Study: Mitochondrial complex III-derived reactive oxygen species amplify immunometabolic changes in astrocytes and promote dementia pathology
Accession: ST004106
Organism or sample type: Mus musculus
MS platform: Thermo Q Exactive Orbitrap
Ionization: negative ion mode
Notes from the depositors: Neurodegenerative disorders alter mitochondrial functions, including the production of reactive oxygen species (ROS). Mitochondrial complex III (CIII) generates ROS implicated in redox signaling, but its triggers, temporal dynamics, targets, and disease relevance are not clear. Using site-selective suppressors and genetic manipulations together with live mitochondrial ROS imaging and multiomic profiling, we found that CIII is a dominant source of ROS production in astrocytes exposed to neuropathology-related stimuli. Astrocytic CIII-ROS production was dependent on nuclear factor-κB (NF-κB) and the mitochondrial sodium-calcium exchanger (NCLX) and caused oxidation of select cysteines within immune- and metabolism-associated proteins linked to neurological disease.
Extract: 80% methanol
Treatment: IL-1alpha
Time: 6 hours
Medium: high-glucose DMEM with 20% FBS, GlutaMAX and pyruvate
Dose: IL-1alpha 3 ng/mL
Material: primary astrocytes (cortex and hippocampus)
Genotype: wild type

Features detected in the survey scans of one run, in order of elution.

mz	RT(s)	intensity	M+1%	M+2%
160.907	18	2.5e4	-	-
121.041	27	3.0e4	-	-
121.041	34	3.6e4	-	-
112.015	37	1.1e5	-	-
106.041	39	1.7e5	-	-
132.057	39	2.3e4	-	-
147.030	45	7.4e4	-	-
147.030	56	7.7e4	-	-
121.041	57	2.8e4	-	-
112.015	61	1.1e5	-	-
147.030	64	7.1e4	-	-
121.041	72	3.0e4	-	-
112.015	78	1.1e5	-	-
112.015	86	1.1e5	-	-
121.041	89	3.1e4	-	-
147.030	90	7.7e4	-	-
199.007	91	2.3e4	-	-
869.531	101	5.0e4	-	-
871.545	101	3.7e4	-	-
817.502	102	1.1e5	56	-
843.516	102	9.9e4	48	-
845.531	102	8.9e4	54	-
819.517	102	7.5e4	37	-
841.503	102	6.8e4	45	-
867.518	102	5.6e4	56	-
795.517	102	5.3e4	-	-
951.575	102	3.6e4	-	-
160.935	102	3.1e4	-	-
489.277	103	1.1e5	29	-
485.068	103	6.9e4	-	-
589.414	103	6.8e4	-	-
691.398	103	5.8e4	-	-
605.409	103	3.0e4	-	-
90.957	103	2.8e4	-	-
465.304	103	2.7e4	-	-
655.421	104	3.5e5	46	13
305.179	104	1.6e5	18	-
915.598	104	1.1e5	-	-
916.604	104	1.0e5	32	-
868.569	104	9.5e4	-	-
